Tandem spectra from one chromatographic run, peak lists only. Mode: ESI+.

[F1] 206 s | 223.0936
# s (50-100%)
93.072 167.099 195.090 199.061 200.099 206.969
# m (10-50%)
202.841 215.031

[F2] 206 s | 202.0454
# s (50-100%)
202.049
# m (10-50%)
97.103 97.960 134.007 155.112 156.997 181.037 184.173
# w (0-10%)
160.968 183.094

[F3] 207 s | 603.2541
# s (50-100%)
365.132
# m (10-50%)
261.113 337.100 366.141
# w (0-10%)
105.035 215.035 217.090 229.914 262.107 289.027 335.138 339.213 353.144 355.206 361.070 365.061 407.059 410.905

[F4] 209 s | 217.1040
# s (50-100%)
105.033 217.103
# m (10-50%)
137.093 143.071 181.018 197.012 215.029
# w (0-10%)
201.140

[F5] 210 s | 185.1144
# s (50-100%)
185.116
# m (10-50%)
163.119 181.127
# w (0-10%)
93.065 143.066 151.067 162.109 163.084 167.110 167.140 178.939 179.098 181.943

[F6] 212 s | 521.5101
# s (50-100%)
337.103
# m (10-50%)
105.035 168.978 233.075 249.109 249.916 262.119 292.213 321.227 329.953 338.084 362.926 365.120 384.844 435.041 498.493 507.521 517.222

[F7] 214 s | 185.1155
# s (50-100%)
185.115
# m (10-50%)
163.115
# w (0-10%)
85.035 99.064 109.107 121.108 126.047 127.094 140.987 144.093 158.147 159.098 164.116 167.071 169.119 180.117 181.125 182.112

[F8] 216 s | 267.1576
# s (50-100%)
267.155
# m (10-50%)
111.114 227.065 249.073 265.147
# w (0-10%)
123.074 141.088 175.008 179.001 215.012 233.217 239.153 245.047 246.052 248.250 250.000 251.191 265.261

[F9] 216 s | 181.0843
# s (50-100%)
181.083
# m (10-50%)
95.082 111.045 135.071 145.111 159.978 161.969
# w (0-10%)
105.041 141.953

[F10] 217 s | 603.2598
# s (50-100%)
261.104 365.136
# m (10-50%)
239.221 283.022 286.079 289.126 337.096 339.224 366.126 366.154 377.058 567.216
# w (0-10%)
121.834 150.065 263.116 408.035 409.042 433.053

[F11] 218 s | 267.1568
# s (50-100%)
267.154
# m (10-50%)
89.941 97.100 111.089 121.065 174.987 191.174 223.204 229.055 241.068 245.046 249.159 265.147 265.258
# w (0-10%)
231.081 248.242 251.102 262.987

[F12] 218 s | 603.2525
# s (50-100%)
261.106 365.141 366.130
# m (10-50%)
149.056 233.071 337.035 337.097 365.069 367.146
# w (0-10%)
243.955 292.109 389.015 392.127 395.070 410.059 432.000 434.183 477.055

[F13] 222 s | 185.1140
# s (50-100%)
185.112
# m (10-50%)
127.093 145.105 163.117 169.093 181.130
# w (0-10%)
76.068 115.058 117.934 125.057 125.096 157.053 163.088 164.116 178.986

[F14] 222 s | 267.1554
# s (50-100%)
267.155
# m (10-50%)
221.041 245.031 250.120
# w (0-10%)
95.086 137.056 160.995 165.156 185.135 207.102 217.082 227.116 239.077 244.288 247.082 249.227 265.141 265.253

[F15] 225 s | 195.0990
# s (50-100%)
195.099
# w (0-10%)
92.046 105.035 121.103 173.011 179.040

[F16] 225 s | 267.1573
# s (50-100%)
267.155
# m (10-50%)
91.058 95.071 129.101 155.110 174.995 180.073 181.049 200.993 207.106 209.192 231.138 245.002 245.038 247.247 248.252 251.238 265.191

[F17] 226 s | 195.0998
# s (50-100%)
151.096 176.148

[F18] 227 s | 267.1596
# s (50-100%)
109.092 149.061 167.117 177.017 185.012 207.174 217.197 227.042 238.222 248.257 249.146 251.199 263.055 264.065 265.180 265.199
# m (10-50%)
245.054 251.120

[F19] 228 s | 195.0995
# s (50-100%)
195.099
# w (0-10%)
159.070

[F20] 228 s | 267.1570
# s (50-100%)
267.155
# m (10-50%)
215.036 225.002 245.034 250.136
# w (0-10%)
123.073 163.080 178.982 197.009 197.064 225.991 247.073 247.252 249.190 250.087 257.242 265.121 265.258

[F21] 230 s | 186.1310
# s (50-100%)
163.112
# m (10-50%)
123.083 127.092 145.926 163.030 167.047 181.127 182.119
# w (0-10%)
126.154 162.982

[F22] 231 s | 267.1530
# s (50-100%)
267.152
# m (10-50%)
95.068 95.082 153.124 156.947 177.094 209.120 231.086 243.110 249.137 250.160 251.203 265.171
# w (0-10%)
186.968 228.207 245.062 249.166 263.064

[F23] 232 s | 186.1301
# s (50-100%)
163.120
# m (10-50%)
79.022 97.069 149.081 163.086 181.117 182.124
# w (0-10%)
164.119

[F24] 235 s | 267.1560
# s (50-100%)
267.155
# m (10-50%)
95.086 105.032 109.040 109.102 168.090 209.121 219.028 224.198 227.035 229.081 263.054
# w (0-10%)
81.004 121.064 193.095 211.000 265.240

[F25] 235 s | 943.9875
# s (50-100%)
943.991
# w (0-10%)
131.058 184.106 233.068 240.954 258.866 267.129 269.122 305.209 333.214 353.025 534.279 559.573 625.439 645.990 665.375 721.296 725.087

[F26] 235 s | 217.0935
# s (50-100%)
105.036 175.019 196.998 211.003 215.026
# m (10-50%)
105.013 160.991 194.071

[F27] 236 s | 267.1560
# s (50-100%)
267.155
# m (10-50%)
105.034 139.985 207.066 235.181
# w (0-10%)
116.113 117.064 141.096 155.107 190.086 225.007 243.020 243.100 249.131 249.216 257.044 263.065 265.246

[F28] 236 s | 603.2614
# s (50-100%)
365.134
# m (10-50%)
181.075 217.067 233.078 234.085 261.110 263.116 293.168 325.220 337.069 337.113 338.096 339.214 366.132 367.132 449.147
# w (0-10%)
259.085 391.290

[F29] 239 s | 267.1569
# s (50-100%)
267.156
# m (10-50%)
203.085 247.089 265.256
# w (0-10%)
137.094 155.143 163.208 167.102 169.054 220.119 223.174 229.095 245.040 247.213 250.155 251.176 263.060 265.138

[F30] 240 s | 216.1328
# s (50-100%)
111.048 129.054
# m (10-50%)
101.062 102.051 105.038 131.011 147.053 147.071 148.070 179.111 197.006 197.071 197.115 199.123
# w (0-10%)
130.912 131.039 151.109

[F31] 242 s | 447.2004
# s (50-100%)
233.078
# m (10-50%)
233.040 234.072 445.233
# w (0-10%)
163.037 163.058 163.080 209.083 234.095 236.986 261.115 262.122 329.921 337.102 363.076 407.061 410.043 445.152

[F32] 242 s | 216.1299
# s (50-100%)
101.061 111.045 147.059 176.067 181.123 197.055
# m (10-50%)
100.875 105.014 105.031 129.045 178.967 181.102 183.098

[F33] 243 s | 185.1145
# s (50-100%)
185.114
# m (10-50%)
110.106 132.961 163.083
# w (0-10%)
82.072 144.141 163.117 179.953 181.124

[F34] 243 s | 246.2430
# s (50-100%)
246.243
# m (10-50%)
124.077 184.071
# w (0-10%)
147.117 185.015 223.031 223.079

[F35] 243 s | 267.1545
# s (50-100%)
83.088 141.126 203.036 208.094 245.050 246.051 249.153 249.218 263.044 263.127 265.095
# m (10-50%)
152.965 227.062

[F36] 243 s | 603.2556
# s (50-100%)
365.131
# m (10-50%)
261.108 262.116 337.103 366.138
# w (0-10%)
247.923 256.828 258.914 259.134 303.156 319.202 337.197 338.080 365.090 367.143 391.103 396.020 408.069

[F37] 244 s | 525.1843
# s (50-100%)
337.108 525.179
# m (10-50%)
180.101 197.049 203.056 229.074 232.920 233.084 247.030 247.068 250.152 259.087 261.096 289.117 317.064 365.093 365.126 498.997

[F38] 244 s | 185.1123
# s (50-100%)
185.115
# m (10-50%)
98.063 120.092 142.970 163.919 164.102 166.093 167.105 171.026

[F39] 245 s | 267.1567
# s (50-100%)
267.156
# m (10-50%)
137.124 139.075 154.006 179.007 183.082 202.098 225.103 245.045 249.101 249.147 250.143 263.085
# w (0-10%)
163.074 239.072 244.068 265.160

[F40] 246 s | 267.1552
# s (50-100%)
267.156
# m (10-50%)
99.020 169.077 173.099 245.050 249.143
# w (0-10%)
135.106 145.098 185.041 194.130 206.142 209.055 211.052 221.135 225.062 247.084 265.238

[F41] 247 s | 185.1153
# s (50-100%)
185.114
# m (10-50%)
163.109
# w (0-10%)
130.078 131.087 144.138 165.984 167.145 169.085 179.094 180.988

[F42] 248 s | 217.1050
# s (50-100%)
105.034
# m (10-50%)
123.091 135.083 144.102 148.976 160.995 191.056 192.988 197.017 201.087 214.991 215.024
# w (0-10%)
119.085

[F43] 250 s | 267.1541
# s (50-100%)
267.155
# m (10-50%)
251.202
# w (0-10%)
84.084 105.033 122.101 129.053 140.984 156.986 196.108 223.003 227.241 229.215 245.105 247.097 251.173 262.280 265.182 265.239

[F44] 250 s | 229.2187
# s (50-100%)
149.047
# m (10-50%)
85.066 95.080 105.034 150.056 173.102 183.972 195.128 211.029 211.059 211.101 212.070 212.090 229.218

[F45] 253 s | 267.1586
# s (50-100%)
267.156
# m (10-50%)
184.109 199.093 239.037 245.053 251.192 263.068
# w (0-10%)
99.084 169.109 169.128 183.110 186.040 209.112 226.862 244.989 249.142 263.034 265.129

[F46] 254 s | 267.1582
# s (50-100%)
112.122 155.101 181.011 232.980 243.079 243.091 243.949 245.049 247.229 248.073 251.198 260.008 265.247
# m (10-50%)
141.148 209.120 227.050 248.091 249.007

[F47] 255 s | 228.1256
# s (50-100%)
149.061 211.095
# m (10-50%)
99.058 107.087 117.069 131.109 150.066 159.146 179.006 209.154 209.188 210.195 226.138

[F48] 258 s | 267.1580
# s (50-100%)
86.093 245.039 248.252 251.204 264.070
# m (10-50%)
181.065 215.008 215.182 217.889 263.113

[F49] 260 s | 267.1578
# s (50-100%)
267.156
# m (10-50%)
109.098 124.101 167.101 177.062 215.016 233.079 245.044 249.130 255.092
# w (0-10%)
95.084 118.916 171.963 179.176 207.094 251.145 251.197 251.256

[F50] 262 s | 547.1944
# s (50-100%)
337.106
# m (10-50%)
233.078 338.107
# w (0-10%)
337.038 339.116

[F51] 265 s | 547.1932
# s (50-100%)
337.104
# m (10-50%)
233.079 338.110
# w (0-10%)
234.088 337.020 338.059 339.113

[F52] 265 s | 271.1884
# s (50-100%)
271.188
# w (0-10%)
95.088 133.102 149.062 164.124 211.064 211.099 211.187 215.032 217.199 221.028 229.183 229.216 233.196 248.109 248.227 249.064 265.098

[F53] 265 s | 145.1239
# s (50-100%)
145.124
# m (10-50%)
121.998 122.013

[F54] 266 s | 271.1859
# s (50-100%)
271.187
# w (0-10%)
87.045 113.093 148.999 224.060 225.219 229.206 235.093 237.961 247.053 247.088 253.200 256.194 268.043 269.162

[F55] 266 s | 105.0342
# s (50-100%)
105.034
# m (10-50%)
95.051

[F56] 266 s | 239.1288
# s (50-100%)
163.077
# m (10-50%)
85.104 105.032 122.064 128.113 164.075 222.110 233.075
# w (0-10%)
123.042 123.119 134.089 137.135 139.039 164.026 176.134 181.093

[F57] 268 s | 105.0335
# s (50-100%)
105.035
# m (10-50%)
105.012 105.072

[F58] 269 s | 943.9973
# s (50-100%)
943.994
# m (10-50%)
231.106
# w (0-10%)
265.100 275.137 275.171 313.194 337.052 337.073 348.994 407.100 413.144 482.466 508.001 627.139 690.898 734.802 747.085 874.239

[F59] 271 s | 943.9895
# s (50-100%)
943.996
# m (10-50%)
337.101 446.025
# w (0-10%)
111.956 161.096 187.108 234.082 351.188 352.020 405.018 471.952 478.111 490.066 559.057 618.135 644.229 650.744 663.357

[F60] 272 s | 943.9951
# s (50-100%)
943.988
# m (10-50%)
283.158 309.018 337.110 407.266 420.875 699.150
# w (0-10%)
235.131 262.107 346.999 421.031 591.141 635.339 641.101 661.322 665.332 676.097 775.962

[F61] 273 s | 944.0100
# s (50-100%)
944.008
# m (10-50%)
195.052 251.111 458.899 466.967 487.116 599.100 611.548 663.313 908.037
# w (0-10%)
299.939 337.093 343.188 381.102 425.039 566.926 606.863 677.210

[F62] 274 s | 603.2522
# s (50-100%)
365.135
# m (10-50%)
227.050 261.115 276.142 291.114 319.174 337.076 337.105 357.220 365.074 366.107 366.139 367.138 600.104
# w (0-10%)
259.128 290.140 413.184 567.199

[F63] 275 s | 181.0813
# s (50-100%)
93.069 107.071 110.093 137.095 141.958 159.974 163.130
# m (10-50%)
113.964 148.017

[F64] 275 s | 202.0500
# s (50-100%)
202.049
# m (10-50%)
104.071 163.111 178.999
# w (0-10%)
123.164 183.090 184.180

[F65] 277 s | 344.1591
# s (50-100%)
163.076
# m (10-50%)
105.033 164.076
# w (0-10%)
95.090 106.030 164.054 177.092 240.184 240.226 241.232

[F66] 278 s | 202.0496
# s (50-100%)
95.087 131.091 138.182 183.137

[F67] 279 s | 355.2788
# s (50-100%)
355.276
# m (10-50%)
169.002 181.068 195.104 199.068 201.049 248.043 303.181 313.305 353.223
# w (0-10%)
311.009

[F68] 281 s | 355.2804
# s (50-100%)
355.281
# m (10-50%)
121.100 138.145 179.146 181.090 222.039 222.060 246.035 247.097 248.269 303.184 305.135 325.198
# w (0-10%)
195.088 246.846 247.730 329.155

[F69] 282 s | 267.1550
# s (50-100%)
267.159
# m (10-50%)
109.097 153.077 227.034 249.136
# w (0-10%)
99.080 105.028 201.052 217.084 244.142 247.086 248.093 249.088 259.094

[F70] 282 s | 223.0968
# s (50-100%)
223.094
# m (10-50%)
97.104 107.108 123.116 137.133 147.124 207.132 219.076

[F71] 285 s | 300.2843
# s (50-100%)
121.104 197.108 233.087 240.229 247.063 266.208 266.245 277.898
# m (10-50%)
191.065 231.054 233.047 248.096 257.266 259.246 260.175 265.244 271.090 283.167

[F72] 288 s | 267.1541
# s (50-100%)
267.150
# m (10-50%)
109.100 155.107 168.096
# w (0-10%)
99.081 106.041 111.070 123.058 138.990 173.091 203.054 224.042 245.047 247.089 250.117 251.193 260.970

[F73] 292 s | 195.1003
# s (50-100%)
195.099
# w (0-10%)
194.118

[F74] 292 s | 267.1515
# s (50-100%)
83.024 99.088 118.981 136.955 207.088 209.120 225.121 225.144 227.043 245.114 249.147 251.181 263.056 263.080
# m (10-50%)
217.072

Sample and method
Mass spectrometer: maXis
Method: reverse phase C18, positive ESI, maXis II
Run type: blank
Data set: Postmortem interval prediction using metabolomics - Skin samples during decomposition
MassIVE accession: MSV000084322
